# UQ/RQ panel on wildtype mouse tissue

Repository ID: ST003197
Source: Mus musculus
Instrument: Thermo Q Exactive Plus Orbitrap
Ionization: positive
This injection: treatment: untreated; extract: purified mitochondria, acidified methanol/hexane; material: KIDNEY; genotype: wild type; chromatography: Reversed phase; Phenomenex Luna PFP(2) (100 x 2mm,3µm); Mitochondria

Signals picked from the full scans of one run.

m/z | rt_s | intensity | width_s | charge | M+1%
858.575 | 161 | 1.1e5 | 4 | - | -
802.546 | 161 | 7.8e4 | 2 | 1 | 61
868.518 | 161 | 4.0e4 | 2 | - | -
858.573 | 161 | 1.0e5 | 3 | - | -
823.631 | 161 | 7.2e4 | 8 | 1 | 72
861.529 | 161 | 4.3e4 | 2 | - | -
881.593 | 161 | 4.0e4 | 1 | - | -
748.597 | 161 | 9.5e4 | 1 | - | -
927.751 | 161 | 9.1e4 | 34 | - | -
797.610 | 161 | 5.6e4 | 4 | - | -
881.611 | 161 | 5.1e4 | 9 | - | -
935.542 | 161 | 4.7e4 | 22 | - | -
620.502 | 161 | 4.1e4 | 1 | - | -
841.576 | 161 | 7.9e4 | 13 | - | -
903.569 | 161 | 4.4e4 | 2 | - | -
976.773 | 161 | 3.6e4 | 8 | - | -
863.572 | 162 | 5.0e4 | 6 | - | -
876.555 | 162 | 1.2e5 | 131 | - | -
802.558 | 162 | 6.1e4 | 4 | - | -
860.517 | 162 | 6.0e4 | 3 | - | -
891.529 | 162 | 4.2e4 | 1 | - | -
807.259 | 162 | 4.6e4 | 1 | - | -
931.581 | 162 | 3.8e4 | 2 | - | -
845.528 | 162 | 5.8e4 | 2 | - | -
741.532 | 162 | 5.0e4 | 3 | - | -
797.600 | 162 | 4.4e4 | 4 | - | -
806.886 | 163 | 7.8e4 | 1 | - | -
877.556 | 163 | 6.9e4 | 109 | - | -
931.579 | 163 | 3.6e4 | 1 | - | -
858.560 | 163 | 6.5e4 | 1 | - | -
908.607 | 163 | 5.5e4 | 6 | - | -
773.591 | 163 | 3.7e4 | 1 | - | -
885.543 | 164 | 7.2e4 | 14 | - | -
731.580 | 164 | 4.1e4 | 5 | - | -
850.512 | 164 | 3.7e4 | 1 | - | -
823.632 | 164 | 4.7e4 | 9 | - | -
765.564 | 164 | 1.1e5 | 2 | - | -
868.522 | 164 | 4.8e4 | 5 | - | -
806.252 | 164 | 7.5e4 | 3 | 1 | 57
773.586 | 164 | 3.7e4 | 5 | - | -
896.534 | 164 | 4.3e4 | 2 | - | -
850.501 | 164 | 4.0e4 | 1 | - | -
748.596 | 165 | 7.3e4 | 1 | - | -
852.536 | 165 | 5.1e4 | 2 | - | -
765.563 | 166 | 1.1e5 | 3 | - | -
850.480 | 166 | 3.8e4 | 2 | - | -
789.552 | 166 | 7.4e4 | 2 | - | -
852.522 | 166 | 5.0e4 | 2 | - | -
882.498 | 166 | 3.8e4 | 10 | - | -
861.535 | 166 | 3.7e4 | 5 | - | -
927.530 | 166 | 4.6e4 | 24 | - | -
860.506 | 167 | 5.5e4 | 7 | - | -
802.569 | 167 | 3.8e4 | 1 | - | -
923.544 | 167 | 3.7e4 | 2 | - | -
864.578 | 167 | 4.5e4 | 6 | - | -
896.558 | 168 | 4.2e4 | 2 | - | -
862.620 | 168 | 3.9e4 | 5 | - | -
789.551 | 168 | 8.2e4 | 1 | - | -
826.557 | 168 | 5.3e4 | 3 | - | -
931.612 | 168 | 4.2e4 | 3 | - | -
850.502 | 168 | 3.7e4 | 3 | 1 | 64
901.560 | 169 | 8.8e4 | 148 | - | -
858.530 | 169 | 7.4e4 | 7 | - | -
881.595 | 169 | 4.4e4 | 3 | - | -
765.545 | 170 | 1.1e5 | 4 | - | -
941.484 | 170 | 5.3e4 | 70 | - | -
802.555 | 170 | 3.9e4 | 2 | - | -
923.553 | 170 | 4.1e4 | 2 | - | -
841.569 | 171 | 6.4e4 | 6 | - | -
908.608 | 171 | 5.4e4 | 1 | - | -
797.595 | 171 | 3.9e4 | 2 | - | -
824.627 | 171 | 3.6e4 | 2 | - | -
741.531 | 171 | 4.4e4 | 8 | - | -
886.538 | 171 | 6.0e4 | 9 | - | -
892.513 | 171 | 4.5e4 | 6 | - | -
862.621 | 172 | 4.2e4 | 24 | - | -
896.535 | 172 | 5.3e4 | 3 | - | -
860.510 | 172 | 4.8e4 | 1 | - | -
870.558 | 172 | 4.5e4 | 2 | - | -
949.512 | 172 | 3.6e4 | 49 | - | -
868.536 | 172 | 4.4e4 | 1 | - | -
641.547 | 172 | 3.6e4 | 49 | - | -
806.253 | 173 | 9.0e4 | 2 | - | -
864.578 | 173 | 4.6e4 | 2 | - | -
823.639 | 173 | 4.3e4 | 1 | - | -
802.568 | 173 | 4.9e4 | 3 | - | -
931.580 | 173 | 3.6e4 | 4 | - | -
761.216 | 173 | 6.2e4 | 207 | - | -
964.519 | 173 | 4.2e4 | 36 | - | -
852.533 | 173 | 6.0e4 | 13 | - | -
773.587 | 173 | 4.4e4 | 5 | - | -
846.519 | 173 | 3.9e4 | 1 | - | -
799.672 | 173 | 4.8e4 | 17 | - | -
878.571 | 174 | 5.1e4 | 10 | - | -
843.612 | 174 | 6.0e4 | 7 | - | -
823.634 | 174 | 5.1e4 | 7 | - | -
965.504 | 174 | 3.7e4 | 32 | - | -
748.618 | 174 | 8.8e4 | 6 | - | -
942.490 | 174 | 3.6e4 | 15 | - | -
722.593 | 174 | 3.6e4 | 20 | - | -
891.523 | 174 | 5.3e4 | 2 | - | -
860.506 | 174 | 5.1e4 | 1 | - | -
891.518 | 175 | 5.2e4 | 2 | - | -
870.554 | 175 | 4.1e4 | 4 | - | -
741.540 | 175 | 4.0e4 | 3 | - | -
765.565 | 175 | 1.1e5 | 23 | - | -
671.532 | 175 | 4.6e4 | 3 | - | -
806.885 | 175 | 9.7e4 | 3 | - | -
858.567 | 175 | 7.8e4 | 6 | - | -
895.547 | 175 | 4.1e4 | 16 | - | -
806.253 | 175 | 1.0e5 | 1 | - | -
845.526 | 175 | 7.3e4 | 3 | - | -
864.570 | 175 | 4.3e4 | 2 | - | -
897.518 | 175 | 3.6e4 | 6 | - | -
896.555 | 175 | 6.1e4 | 5 | - | -
881.613 | 175 | 4.0e4 | 1 | - | -
944.501 | 175 | 3.6e4 | 6 | - | -
741.529 | 176 | 5.0e4 | 3 | - | -
878.553 | 176 | 4.3e4 | 1 | - | -
806.252 | 176 | 1.0e5 | 5 | - | -
824.611 | 176 | 4.3e4 | 5 | - | -
802.566 | 176 | 5.4e4 | 3 | - | -
868.521 | 176 | 4.5e4 | 3 | - | -
861.531 | 176 | 3.9e4 | 1 | - | -
826.558 | 176 | 5.6e4 | 12 | - | -
806.885 | 176 | 1.0e5 | 2 | - | -
896.556 | 176 | 6.4e4 | 3 | - | -
927.528 | 176 | 4.3e4 | 10 | - | -
802.552 | 176 | 4.2e4 | 1 | - | -
797.596 | 176 | 4.1e4 | 2 | - | -
863.564 | 177 | 5.5e4 | 22 | 1 | 78
698.555 | 177 | 5.3e4 | 13 | 1 | 46
935.540 | 177 | 5.1e4 | 19 | - | -
878.579 | 177 | 5.3e4 | 3 | - | -
860.530 | 177 | 5.2e4 | 2 | - | -
799.548 | 177 | 4.5e4 | 2 | - | -
931.580 | 177 | 3.6e4 | 3 | - | -
866.563 | 178 | 3.9e4 | 2 | - | -
881.611 | 178 | 4.0e4 | 2 | - | -
908.610 | 178 | 5.1e4 | 2 | - | -
861.532 | 178 | 3.8e4 | 2 | - | -
868.523 | 178 | 4.5e4 | 10 | - | -
923.542 | 178 | 4.1e4 | 8 | - | -
908.495 | 178 | 3.6e4 | 23 | - | -
797.599 | 179 | 3.7e4 | 7 | - | -
890.575 | 179 | 1.1e5 | 2 | - | -
807.322 | 179 | 4.5e4 | 1 | - | -
931.607 | 179 | 3.6e4 | 1 | - | -
852.533 | 179 | 5.2e4 | 29 | - | -
748.596 | 179 | 7.3e4 | 3 | - | -
881.609 | 180 | 4.1e4 | 3 | - | -
773.585 | 180 | 4.0e4 | 2 | - | -
890.555 | 181 | 9.7e4 | 2 | - | -
775.534 | 182 | 7.0e4 | 43 | - | -
957.523 | 182 | 5.0e4 | 20 | - | -
931.579 | 183 | 3.6e4 | 14 | - | -
922.539 | 185 | 7.6e4 | 75 | - | -
908.613 | 186 | 4.8e4 | 22 | - | -
870.559 | 186 | 4.1e4 | 13 | - | -
881.613 | 186 | 3.8e4 | 7 | - | -
908.639 | 189 | 5.3e4 | 9 | - | -
850.483 | 190 | 3.7e4 | 4 | - | -
764.596 | 190 | 1.3e5 | 9 | - | -
894.542 | 190 | 7.8e4 | 78 | - | -
923.547 | 190 | 5.3e4 | 52 | - | -
863.569 | 190 | 5.1e4 | 4 | - | -
806.885 | 191 | 9.2e4 | 11 | - | -
823.635 | 191 | 3.9e4 | 8 | - | -
891.525 | 192 | 5.3e4 | 22 | - | -
957.527 | 192 | 4.8e4 | 31 | - | -
878.579 | 193 | 4.7e4 | 4 | - | -
914.584 | 193 | 4.1e4 | 8 | - | -
935.538 | 193 | 3.7e4 | 42 | - | -
845.534 | 195 | 4.7e4 | 5 | - | -
895.549 | 195 | 5.1e4 | 56 | - | -
823.645 | 195 | 4.1e4 | 5 | - | -
866.566 | 196 | 4.4e4 | 16 | - | -
773.590 | 196 | 4.4e4 | 17 | - | -
850.502 | 198 | 4.3e4 | 7 | - | -
886.538 | 199 | 6.4e4 | 64 | - | -
765.599 | 199 | 5.3e4 | 5 | - | -
868.533 | 199 | 4.8e4 | 13 | - | -
927.531 | 199 | 4.1e4 | 24 | - | -
861.533 | 199 | 3.9e4 | 23 | - | -
875.537 | 199 | 3.8e4 | 37 | - | -
852.539 | 201 | 4.5e4 | 5 | - | -
765.551 | 201 | 5.3e4 | 7 | - | -
860.508 | 202 | 5.6e4 | 11 | - | -
850.490 | 202 | 4.3e4 | 8 | - | -
881.613 | 202 | 3.8e4 | 7 | - | -
823.640 | 202 | 4.2e4 | 13 | - | -
890.566 | 203 | 9.5e4 | 8 | - | -
824.620 | 204 | 3.9e4 | 13 | - | -
748.618 | 205 | 7.8e4 | 28 | - | -
833.251 | 208 | 4.3e4 | 50 | - | -
934.534 | 210 | 5.9e4 | 30 | - | -
891.527 | 211 | 5.3e4 | 11 | - | -
878.571 | 213 | 5.4e4 | 29 | - | -
890.553 | 213 | 1.1e5 | 8 | - | -
908.616 | 213 | 4.5e4 | 18 | - | -
866.552 | 213 | 4.3e4 | 12 | - | -
736.479 | 214 | 6.3e4 | 5 | 1 | 51
860.532 | 214 | 4.6e4 | 14 | 1 | 84
852.541 | 214 | 4.4e4 | 8 | - | -
908.646 | 216 | 4.8e4 | 21 | - | -
863.561 | 217 | 5.5e4 | 41 | - | -
860.505 | 217 | 4.9e4 | 3 | - | -
765.613 | 219 | 5.1e4 | 9 | - | -
850.498 | 219 | 4.6e4 | 15 | - | -
737.581 | 220 | 4.2e4 | 16 | - | -
882.499 | 222 | 5.2e4 | 55 | - | -
891.539 | 222 | 4.9e4 | 6 | - | -
832.254 | 222 | 5.9e4 | 57 | - | -
859.532 | 223 | 9.1e4 | 121 | - | -
908.647 | 224 | 4.4e4 | 5 | - | -
866.544 | 224 | 4.4e4 | 7 | - | -
860.533 | 225 | 5.1e4 | 15 | - | -
874.716 | 227 | 5.5e4 | 2 | - | -
926.547 | 227 | 3.8e4 | 10 | - | -
858.532 | 227 | 1.0e5 | 54 | - | -
852.545 | 228 | 4.5e4 | 14 | 1 | 46
850.516 | 228 | 4.2e4 | 7 | - | -
891.560 | 228 | 4.0e4 | 7 | - | -
605.545 | 229 | 8.1e4 | 196 | - | -
722.565 | 229 | 5.8e4 | 4 | - | -
723.552 | 229 | 3.6e4 | 6 | - | -
890.583 | 230 | 8.7e4 | 10 | - | -
600.511 | 230 | 5.3e4 | 68 | - | -
700.575 | 230 | 1.1e5 | 9 | - | -
774.552 | 230 | 9.5e4 | 16 | - | -
885.545 | 230 | 8.9e4 | 77 | - | -
884.528 | 230 | 8.5e4 | 63 | - | -
903.582 | 230 | 6.2e4 | 78 | - | -
682.565 | 230 | 5.0e4 | 13 | 1 | 44
874.535 | 231 | 6.7e4 | 33 | - | -
870.556 | 231 | 5.4e4 | 44 | - | -
892.523 | 231 | 3.7e4 | 8 | - | -
868.528 | 231 | 3.6e4 | 4 | - | -
688.199 | 232 | 3.8e4 | 17 | - | -
900.558 | 233 | 1.6e5 | 145 | - | -
931.599 | 233 | 4.1e4 | 11 | - | -
903.566 | 234 | 5.3e4 | 4 | - | -
839.543 | 234 | 1.3e5 | 90 | - | -
737.595 | 234 | 1.2e5 | 9 | - | -
826.557 | 234 | 7.6e4 | 57 | - | -
600.503 | 234 | 4.8e4 | 7 | - | -
913.564 | 235 | 6.2e4 | 4 | - | -
800.668 | 235 | 5.5e4 | 8 | - | -
626.521 | 235 | 6.1e4 | 12 | - | -
601.520 | 235 | 5.7e4 | 93 | - | -
865.624 | 235 | 5.6e4 | 3 | - | -
844.513 | 236 | 1.6e5 | 8 | - | -
782.809 | 236 | 1.0e5 | 12 | - | -
839.564 | 236 | 9.8e4 | 7 | - | -
798.549 | 236 | 7.6e4 | 6 | - | -
922.719 | 237 | 9.7e4 | 8 | 1 | 58
859.737 | 237 | 6.4e4 | 14 | - | -
832.249 | 237 | 6.0e4 | 16 | - | -
802.556 | 237 | 5.5e4 | 4 | - | -
692.553 | 237 | 3.7e4 | 7 | - | -
840.565 | 237 | 1.6e5 | 18 | - | -
860.614 | 237 | 1.6e5 | 10 | 1 | 55
718.565 | 237 | 1.5e5 | 10 | - | -
843.604 | 237 | 1.3e5 | 6 | - | -
826.569 | 237 | 8.0e4 | 4 | - | -
845.535 | 237 | 7.8e4 | 18 | - | -
841.582 | 237 | 7.4e4 | 9 | - | -
807.067 | 237 | 7.0e4 | 12 | - | -
807.162 | 237 | 6.1e4 | 6 | - | -
799.538 | 237 | 4.0e4 | 53 | - | -
926.570 | 237 | 3.8e4 | 7 | - | -
872.557 | 237 | 3.7e4 | 10 | - | -
799.674 | 238 | 1.3e5 | 13 | - | -
948.734 | 238 | 7.6e4 | 11 | - | -
734.300 | 238 | 5.2e4 | 16 | - | -
782.868 | 238 | 1.5e5 | 13 | 1 | 49
858.733 | 238 | 1.4e5 | 11 | - | -
802.688 | 238 | 1.4e5 | 11 | 1 | 35
782.271 | 238 | 1.3e5 | 15 | - | -
912.743 | 238 | 1.2e5 | 15 | - | -
864.650 | 238 | 1.1e5 | 12 | - | -
884.548 | 238 | 9.9e4 | 9 | - | -
775.594 | 238 | 9.4e4 | 4 | - | -
887.731 | 238 | 8.7e4 | 13 | - | -
712.491 | 238 | 7.0e4 | 8 | - | -
977.772 | 238 | 6.5e4 | 13 | - | -
762.221 | 238 | 3.6e4 | 53 | - | -
824.621 | 239 | 1.4e5 | 15 | - | -
831.704 | 239 | 1.2e5 | 15 | - | -
839.648 | 239 | 1.0e5 | 15 | - | -
719.563 | 239 | 8.6e4 | 15 | - | -
825.612 | 239 | 6.9e4 | 13 | - | -
849.618 | 239 | 5.9e4 | 13 | - | -
621.493 | 240 | 9.4e4 | 5 | 1 | 56
884.744 | 240 | 9.3e4 | 12 | 1 | 52
862.636 | 240 | 1.4e5 | 15 | 1 | 48
974.755 | 240 | 8.1e4 | 13 | 1 | 66
903.750 | 240 | 6.6e4 | 13 | - | -
601.439 | 240 | 3.7e4 | 5 | - | -
873.713 | 241 | 1.5e5 | 13 | - | -
925.746 | 241 | 1.5e5 | 12 | - | -
782.331 | 241 | 1.1e5 | 13 | - | -
976.777 | 241 | 1.1e5 | 13 | - | -
952.770 | 241 | 1.1e5 | 12 | 1 | 45
741.533 | 241 | 9.4e4 | 10 | - | -
846.655 | 241 | 7.0e4 | 6 | - | -
805.692 | 241 | 6.1e4 | 6 | - | -
913.743 | 241 | 5.2e4 | 16 | - | -
886.734 | 241 | 1.5e5 | 12 | - | -
848.626 | 241 | 1.2e5 | 16 | - | -
642.512 | 241 | 5.6e4 | 4 | - | -
855.576 | 242 | 5.5e4 | 10 | - | -
950.761 | 242 | 1.5e5 | 15 | 1 | 61
928.765 | 242 | 8.9e4 | 13 | - | -
679.476 | 242 | 4.7e4 | 3 | - | -
858.745 | 243 | 9.2e4 | 5 | - | -
843.606 | 243 | 6.4e4 | 7 | - | -
726.540 | 243 | 4.3e4 | 18 | - | -
859.600 | 244 | 5.7e4 | 6 | - | -
850.630 | 244 | 5.0e4 | 10 | - | -
623.956 | 244 | 4.3e4 | 9 | - | -
760.226 | 244 | 8.7e4 | 16 | - | -
731.575 | 244 | 6.8e4 | 21 | - | -
876.724 | 244 | 5.4e4 | 7 | - | -
717.544 | 244 | 5.0e4 | 6 | - | -
626.512 | 244 | 4.4e4 | 5 | - | -
826.594 | 244 | 3.8e4 | 10 | - | -
678.479 | 245 | 1.5e5 | 19 | 1 | 52
722.498 | 245 | 1.6e5 | 7 | - | -
948.744 | 245 | 6.7e4 | 4 | - | -
690.505 | 245 | 4.3e4 | 5 | - | -
634.452 | 246 | 1.4e5 | 15 | - | -
688.518 | 246 | 1.2e5 | 23 | - | -
647.504 | 246 | 9.9e4 | 6 | - | -
600.470 | 246 | 9.8e4 | 26 | - | -
614.481 | 246 | 9.4e4 | 19 | - | -
723.512 | 246 | 8.7e4 | 14 | - | -
621.439 | 246 | 7.7e4 | 26 | - | -
689.512 | 246 | 7.1e4 | 10 | - | -
731.565 | 246 | 5.7e4 | 5 | - | -
667.469 | 246 | 4.9e4 | 5 | - | -
697.507 | 246 | 4.4e4 | 6 | - | -
696.499 | 246 | 4.4e4 | 7 | - | -
635.465 | 247 | 1.0e5 | 8 | 1 | 48
607.460 | 247 | 4.1e4 | 7 | - | -
644.498 | 247 | 1.2e5 | 26 | - | -
658.505 | 247 | 9.7e4 | 14 | - | -
623.444 | 247 | 5.0e4 | 8 | - | -
601.944 | 247 | 4.8e4 | 6 | 2 | 87
615.956 | 247 | 4.0e4 | 10 | - | -
716.550 | 248 | 1.6e5 | 17 | - | -
868.643 | 248 | 5.7e4 | 7 | - | -
964.721 | 248 | 5.7e4 | 10 | - | -
611.622 | 248 | 4.9e4 | 11 | - | -
859.591 | 248 | 3.7e4 | 5 | - | -
648.389 | 248 | 1.3e5 | 4 | - | -
693.524 | 248 | 7.0e4 | 10 | - | -
839.634 | 248 | 6.6e4 | 6 | - | -
960.697 | 248 | 5.6e4 | 5 | 1 | 85
696.511 | 248 | 4.8e4 | 8 | - | -
674.511 | 248 | 4.7e4 | 5 | - | -
896.681 | 248 | 4.1e4 | 5 | - | -
969.690 | 249 | 7.1e4 | 9 | - | -
660.490 | 249 | 6.3e4 | 9 | - | -
698.537 | 249 | 5.7e4 | 12 | - | -
674.501 | 249 | 4.7e4 | 7 | - | -
866.637 | 249 | 4.6e4 | 6 | - | -
878.499 | 250 | 6.7e4 | 7 | - | -
694.530 | 250 | 5.2e4 | 5 | - | -
642.510 | 250 | 1.4e5 | 16 | - | -
686.536 | 250 | 1.2e5 | 14 | 1 | 47
610.617 | 250 | 1.0e5 | 17 | - | -
700.549 | 250 | 9.4e4 | 6 | - | -
751.563 | 250 | 8.2e4 | 5 | - | -
616.463 | 250 | 8.0e4 | 22 | - | -
906.531 | 250 | 8.0e4 | 9 | - | -
606.470 | 250 | 7.9e4 | 12 | 2 | 58
656.536 | 250 | 7.6e4 | 5 | - | -
876.656 | 250 | 7.3e4 | 18 | 1 | 40
689.502 | 250 | 6.6e4 | 12 | - | -
717.556 | 250 | 5.9e4 | 17 | - | -
619.961 | 250 | 5.9e4 | 10 | - | -
670.509 | 250 | 5.2e4 | 7 | - | -
921.706 | 250 | 4.8e4 | 6 | - | -
608.477 | 250 | 4.7e4 | 12 | - | -
802.592 | 250 | 4.3e4 | 11 | - | -
615.463 | 251 | 8.0e4 | 11 | - | -
840.639 | 251 | 6.7e4 | 6 | - | -
723.046 | 251 | 6.3e4 | 13 | - | -
626.496 | 251 | 5.3e4 | 17 | - | -
781.087 | 251 | 5.2e4 | 15 | - | -
602.456 | 251 | 4.7e4 | 14 | - | -
608.486 | 251 | 4.1e4 | 7 | 1 | 57
868.137 | 251 | 3.9e4 | 6 | - | -
952.717 | 251 | 8.0e4 | 4 | - | -
694.024 | 251 | 6.0e4 | 14 | - | -
671.500 | 251 | 4.6e4 | 9 | - | -
628.603 | 251 | 4.0e4 | 8 | - | -
743.556 | 251 | 4.0e4 | 5 | - | -
944.708 | 252 | 1.3e5 | 4 | 1 | 58
